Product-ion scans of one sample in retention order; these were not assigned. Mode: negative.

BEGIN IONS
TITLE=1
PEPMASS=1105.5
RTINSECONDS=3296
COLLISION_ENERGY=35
644.1 12
988.6 14
1034.3 37
1059.9 6
1078.5 23
1083.4 72
1086.5 51
1087.7 100
1105.5 25
END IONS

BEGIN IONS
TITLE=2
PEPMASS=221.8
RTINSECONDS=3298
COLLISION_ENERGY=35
148.0 2
148.8 2
150.9 2
166.3 1
178.1 9
192.9 1
203.9 100
205.2 5
221.8 18
END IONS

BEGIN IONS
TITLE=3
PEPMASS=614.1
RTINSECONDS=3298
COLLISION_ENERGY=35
230.5 100
316.0 14
316.9 38
386.0 18
413.5 19
496.6 16
545.6 62
546.8 71
550.3 27
551.7 20
553.4 31
554.3 15
561.2 13
567.9 75
568.9 49
583.7 82
595.1 65
596.2 25
597.4 21
598.1 47
605.0 56
614.4 40
END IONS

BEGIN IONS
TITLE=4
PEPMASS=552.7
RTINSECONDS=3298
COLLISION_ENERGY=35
160.8 5
203.8 9
220.9 5
221.8 19
370.3 14
373.9 7
379.9 10
403.1 9
456.2 100
465.3 16
499.4 27
506.1 20
507.3 14
509.5 7
514.1 7
526.6 44
529.4 39
533.8 55
544.0 46
552.9 30
END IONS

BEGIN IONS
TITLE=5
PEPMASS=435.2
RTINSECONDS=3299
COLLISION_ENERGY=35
152.9 20
173.2 8
261.3 14
293.0 7
321.2 12
338.9 20
361.1 30
367.0 9
371.3 12
372.3 18
374.1 20
388.8 100
389.5 17
391.1 9
398.3 27
399.1 17
400.2 47
404.6 21
412.3 48
416.6 27
417.3 35
418.1 7
END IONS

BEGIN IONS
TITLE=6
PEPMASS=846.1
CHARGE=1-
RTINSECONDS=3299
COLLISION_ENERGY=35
746.1 64
754.2 31
758.2 9
781.5 31
800.2 73
804.5 29
811.1 64
827.8 100
832.7 19
END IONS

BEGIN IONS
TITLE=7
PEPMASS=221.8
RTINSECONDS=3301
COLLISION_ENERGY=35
177.2 6
178.0 10
185.8 3
201.9 2
203.7 100
205.0 7
222.0 5
END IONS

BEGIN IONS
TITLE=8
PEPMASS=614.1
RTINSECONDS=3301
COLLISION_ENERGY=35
320.9 10
436.5 5
526.1 5
546.3 6
555.8 4
568.1 27
569.2 12
570.1 4
594.5 4
595.7 100
596.3 28
597.3 62
605.6 9
614.1 16
END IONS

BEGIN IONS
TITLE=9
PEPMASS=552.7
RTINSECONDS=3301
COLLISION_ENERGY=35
204.2 18
220.8 8
222.0 19
231.1 11
436.3 29
454.4 62
456.2 100
457.0 33
470.9 23
481.2 23
484.6 7
506.1 71
507.1 26
507.9 9
509.1 17
516.2 23
534.0 10
535.1 22
537.1 12
END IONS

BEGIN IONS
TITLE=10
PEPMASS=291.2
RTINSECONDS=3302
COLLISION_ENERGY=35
109.0 1
179.2 2
195.1 2
203.1 2
213.1 8
229.2 13
247.2 7
255.2 7
259.2 2
271.1 1
273.3 100
END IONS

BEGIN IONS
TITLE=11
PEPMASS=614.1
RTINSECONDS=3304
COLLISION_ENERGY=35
297.6 13
408.3 5
411.6 15
436.1 26
439.1 19
457.3 13
496.3 5
514.0 9
515.0 23
517.6 11
533.9 9
551.1 14
551.8 9
552.7 7
553.4 19
568.0 45
570.1 11
578.0 20
596.1 58
601.0 34
607.0 100
611.1 5
END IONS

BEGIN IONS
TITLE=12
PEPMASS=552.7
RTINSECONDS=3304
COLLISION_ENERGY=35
162.1 13
221.1 16
222.0 27
316.2 12
456.1 100
456.8 10
468.0 26
471.4 20
474.4 18
480.9 40
484.1 14
484.8 9
490.0 30
499.3 12
508.6 66
514.5 10
516.3 17
517.4 9
521.0 47
534.3 69
535.1 43
543.6 18
END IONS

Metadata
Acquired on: LTQ-FT (Thermo Fisher Scientific)
This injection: blank injection
Dataset: LC-MS analysis of parsley
